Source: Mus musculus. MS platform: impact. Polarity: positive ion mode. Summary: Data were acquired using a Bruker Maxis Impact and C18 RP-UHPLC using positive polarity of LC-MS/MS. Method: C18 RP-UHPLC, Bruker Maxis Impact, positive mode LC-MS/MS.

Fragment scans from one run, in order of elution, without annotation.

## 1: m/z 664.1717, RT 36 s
#MZ | Abundance
136.0617 | 5
177.0318 | 13
184.0947 | 5
231.0426 | 10
232.0803 | 8
250.0918 | 5
259.1095 | 9
261.1271 | 6
293.0979 | 22
335.0825 | 6
412.1453 | 11
437.1529 | 80
438.1540 | 15
439.1511 | 7
491.1621 | 8
535.1303 | 13
548.1823 | 8
566.1944 | 100
567.1974 | 27
568.1918 | 10
589.1378 | 4
622.0275 | 14
664.1707 | 29

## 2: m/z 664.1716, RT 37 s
#MZ | Abundance
136.0619 | 4
177.0317 | 12
184.0964 | 9
231.0422 | 7
254.0622 | 5
259.1091 | 7
261.1260 | 5
293.0979 | 27
437.1519 | 74
438.1550 | 15
439.1504 | 8
491.1624 | 7
503.1643 | 5
535.1300 | 10
548.1823 | 8
566.1948 | 100
567.1966 | 24
568.1976 | 12
589.1391 | 6
622.0296 | 13
664.1727 | 22

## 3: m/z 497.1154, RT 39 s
#MZ | Abundance
130.0494 | 11
136.0610 | 100
137.0466 | 4
142.0823 | 4
159.0568 | 4
175.0526 | 4
177.0329 | 15
184.0987 | 5
231.0424 | 6
259.1110 | 5
261.1241 | 10
288.0656 | 5
293.0986 | 17
334.1238 | 5
335.0827 | 5
348.0708 | 20
428.0382 | 10
437.1512 | 19
438.1537 | 5

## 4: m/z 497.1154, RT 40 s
#MZ | Abundance
130.0480 | 9
136.0611 | 100
137.0627 | 5
142.0848 | 6
159.0585 | 4
177.0322 | 17
184.0971 | 5
231.0410 | 8
259.1083 | 4
261.1263 | 9
293.1002 | 11
334.1243 | 5
335.0848 | 5
348.0719 | 14
428.0382 | 7
437.1526 | 15

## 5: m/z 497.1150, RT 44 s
#MZ | Abundance
130.0482 | 8
136.0605 | 100
137.0627 | 8
142.0870 | 4
177.0314 | 14
231.0419 | 6
261.1249 | 9
293.0979 | 8
335.0847 | 5
348.0696 | 17
428.0383 | 7
437.1524 | 18

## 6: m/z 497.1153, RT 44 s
#MZ | Abundance
130.0482 | 6
136.0606 | 100
137.0639 | 8
142.0853 | 5
177.0313 | 15
259.1109 | 5
261.1259 | 8
293.0977 | 10
348.0689 | 12
428.0359 | 9
437.1527 | 14
438.1550 | 5

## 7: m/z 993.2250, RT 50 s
#MZ | Abundance
136.0612 | 5
159.0576 | 6
177.0336 | 6
250.0926 | 6
293.0963 | 5
306.0697 | 12
348.0658 | 20
419.1058 | 9
437.1501 | 27
464.1267 | 31
503.1591 | 8
517.1081 | 8
548.1761 | 12
566.1960 | 100
567.1941 | 23
568.1917 | 18
646.1616 | 22
647.1585 | 6
993.2204 | 40

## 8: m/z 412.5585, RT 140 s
#MZ | Abundance
119.0297 | 5
136.0608 | 100
136.9307 | 4
137.0655 | 6
154.9393 | 7
162.0400 | 40
281.1000 | 15
397.0202 | 10

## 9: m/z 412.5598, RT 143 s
#MZ | Abundance
119.0335 | 4
136.0608 | 100
136.9287 | 6
137.0496 | 7
137.0612 | 8
154.9409 | 7
172.9521 | 5
190.9622 | 4
299.0427 | 7
335.0659 | 10
359.0679 | 8
367.0514 | 4
397.0237 | 15

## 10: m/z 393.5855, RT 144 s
#MZ | Abundance
136.0609 | 100
137.0618 | 7
172.0866 | 5
178.0719 | 8
214.0707 | 4
216.0754 | 6
232.0800 | 4
243.0861 | 17
341.1231 | 10
359.1337 | 10

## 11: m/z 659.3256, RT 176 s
#MZ | Abundance
84.0809 | 4
133.0596 | 6
136.0753 | 9
200.1402 | 5
213.0867 | 11
230.1126 | 100
231.1151 | 13
259.1059 | 9
301.1506 | 4
388.1468 | 10
398.2049 | 7
459.1843 | 13

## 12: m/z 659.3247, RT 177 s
#MZ | Abundance
70.0670 | 8
116.0676 | 6
129.1014 | 12
136.0735 | 8
159.0949 | 5
169.0954 | 8
213.0875 | 15
214.0864 | 6
230.1104 | 100
231.1098 | 6
259.1028 | 7
274.0991 | 9
343.1280 | 9
388.1429 | 14
459.1859 | 18

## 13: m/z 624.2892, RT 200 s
#MZ | Abundance
540.0064 | 11
622.0286 | 100

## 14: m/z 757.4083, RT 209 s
#MZ | Abundance
86.0978 | 4
185.0906 | 15
199.1393 | 4
215.1366 | 6
243.1336 | 8
256.1655 | 28
262.1014 | 7
284.1584 | 100
285.1635 | 17
342.1981 | 5
375.1878 | 8
383.2290 | 79
384.2309 | 16
496.3136 | 20
497.3160 | 5
625.3529 | 4

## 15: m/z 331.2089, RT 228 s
#MZ | Abundance
83.0865 | 3
85.0339 | 3
109.0996 | 14
127.1113 | 4
149.0603 | 6
329.1888 | 12
331.2093 | 100

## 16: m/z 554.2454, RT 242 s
#MZ | Abundance
133.0850 | 1
500.2091 | 2
518.2239 | 4
536.2360 | 29
537.2357 | 10
538.2391 | 2
545.2416 | 2
545.7466 | 1
554.2460 | 100

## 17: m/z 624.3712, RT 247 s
#MZ | Abundance
477.9876 | 4
540.0067 | 10
622.0292 | 100

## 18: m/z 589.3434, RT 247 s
#MZ | Abundance
124.0825 | 5
343.1635 | 100
344.1730 | 94
345.1742 | 9
467.2387 | 4
468.2487 | 29
469.2562 | 19
478.2619 | 4
532.1827 | 7
533.1885 | 7
551.2019 | 4
552.2296 | 17
553.2268 | 5
558.0262 | 6
559.0192 | 4
570.2340 | 20
571.2449 | 6
586.0500 | 5

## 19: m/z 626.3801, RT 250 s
#MZ | Abundance
541.0099 | 12
559.0205 | 6
623.0325 | 100
624.0330 | 29

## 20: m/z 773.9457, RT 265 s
#MZ | Abundance
319.2406 | 5
337.2522 | 24
338.2561 | 6
462.2672 | 100
463.2700 | 31
464.2704 | 10
480.2780 | 24
481.2812 | 8
498.2881 | 12

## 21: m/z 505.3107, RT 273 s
#MZ | Abundance
151.0770 | 10
177.1109 | 6
199.0176 | 7
329.1709 | 100
330.1789 | 15
341.2317 | 5

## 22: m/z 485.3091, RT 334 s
#MZ | Abundance
151.0775 | 5
246.1869 | 4
483.3025 | 16
485.3101 | 100

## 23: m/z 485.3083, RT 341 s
#MZ | Abundance
482.2866 | 3
483.2939 | 14
485.3090 | 100

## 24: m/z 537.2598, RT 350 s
#MZ | Abundance
107.0849 | 6
119.0839 | 100
120.0868 | 10
123.0546 | 100
124.0550 | 10
129.0529 | 7
135.0783 | 50
136.0801 | 6
416.2016 | 6
476.2159 | 5

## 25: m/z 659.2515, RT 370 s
#MZ | Abundance
343.1921 | 7
361.2719 | 6
479.1902 | 74
480.1925 | 17
497.1967 | 100
498.2044 | 34
499.1964 | 6

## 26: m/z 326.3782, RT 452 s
#MZ | Abundance
186.2229 | 18
326.3780 | 100

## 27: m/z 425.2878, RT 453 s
#MZ | Abundance
129.0507 | 8
281.1323 | 8
309.1339 | 9
355.2215 | 5
365.1928 | 17
423.3078 | 15
425.2889 | 100

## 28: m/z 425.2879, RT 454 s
#MZ | Abundance
281.1368 | 3
311.2961 | 4
331.2144 | 5
339.2235 | 5
365.1940 | 13
366.1880 | 3
423.3071 | 4
425.2879 | 100

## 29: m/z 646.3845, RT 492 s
#MZ | Abundance
161.0593 | 23
175.1115 | 7
177.0905 | 5
217.1220 | 100
218.1253 | 15
261.1482 | 54
262.1523 | 9
325.2163 | 95
326.2199 | 22
367.2273 | 6

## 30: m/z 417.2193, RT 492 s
#MZ | Abundance
98.9755 | 4
325.2166 | 100
326.2191 | 24

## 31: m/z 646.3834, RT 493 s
#MZ | Abundance
161.0592 | 24
175.1115 | 7
177.0914 | 5
217.1221 | 100
218.1257 | 15
261.1482 | 53
262.1522 | 9
325.2165 | 98
326.2199 | 23
367.2281 | 5

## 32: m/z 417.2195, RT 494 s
#MZ | Abundance
325.2176 | 100
326.2205 | 29

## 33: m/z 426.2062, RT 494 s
#MZ | Abundance
325.2166 | 100
326.2193 | 27
338.0924 | 7
339.0948 | 5
340.0942 | 5

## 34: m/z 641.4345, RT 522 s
#MZ | Abundance
283.2644 | 5
641.4362 | 100

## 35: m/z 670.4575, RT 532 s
#MZ | Abundance
331.2117 | 3
389.2453 | 3
447.2930 | 4
505.3358 | 6
670.4565 | 100

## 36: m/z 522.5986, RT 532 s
#MZ | Abundance
479.2709 | 3
520.5798 | 3
522.6002 | 100

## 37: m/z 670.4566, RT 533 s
#MZ | Abundance
283.2609 | 3
389.2517 | 5
447.2914 | 4
563.3752 | 4
621.4194 | 3
667.4297 | 3
670.4577 | 100

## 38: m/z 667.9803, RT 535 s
#MZ | Abundance
117.0852 | 50
145.0473 | 44
311.2963 | 43
665.4228 | 100
666.4382 | 52

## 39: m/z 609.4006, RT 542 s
#MZ | Abundance
109.1004 | 3
210.1849 | 17
225.1081 | 3
227.2107 | 5
329.2429 | 23
359.2945 | 3
606.4070 | 14
607.4171 | 18
609.3981 | 100

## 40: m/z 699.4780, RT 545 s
#MZ | Abundance
384.3291 | 7
389.2552 | 5
563.3815 | 3
665.6171 | 4
699.4756 | 100

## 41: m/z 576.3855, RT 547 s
#MZ | Abundance
573.5434 | 3
576.3852 | 100

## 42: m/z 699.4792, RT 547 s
#MZ | Abundance
447.2886 | 4
699.4769 | 100

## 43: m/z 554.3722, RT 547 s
#MZ | Abundance
551.3354 | 8
551.6289 | 28
552.3263 | 3
552.6357 | 6
554.3721 | 100

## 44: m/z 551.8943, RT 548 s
#MZ | Abundance
550.3802 | 100

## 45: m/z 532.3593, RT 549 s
#MZ | Abundance
133.0795 | 4
336.7985 | 3
365.1018 | 4
529.3674 | 3
529.5515 | 7
532.3589 | 100

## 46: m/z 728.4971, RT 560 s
#MZ | Abundance
89.0577 | 6
389.2509 | 6
447.2881 | 7
728.4985 | 100

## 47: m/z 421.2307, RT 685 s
#MZ | Abundance
115.9629 | 7
147.1167 | 8
191.1402 | 6
262.0513 | 9
278.0805 | 15
279.0836 | 8
280.0763 | 8
291.0803 | 6
321.1410 | 5
325.1521 | 7
344.6591 | 8
345.1658 | 7
345.6637 | 7
352.6779 | 100
353.1791 | 32
353.6742 | 43
354.1818 | 9
403.2003 | 12
421.2285 | 10
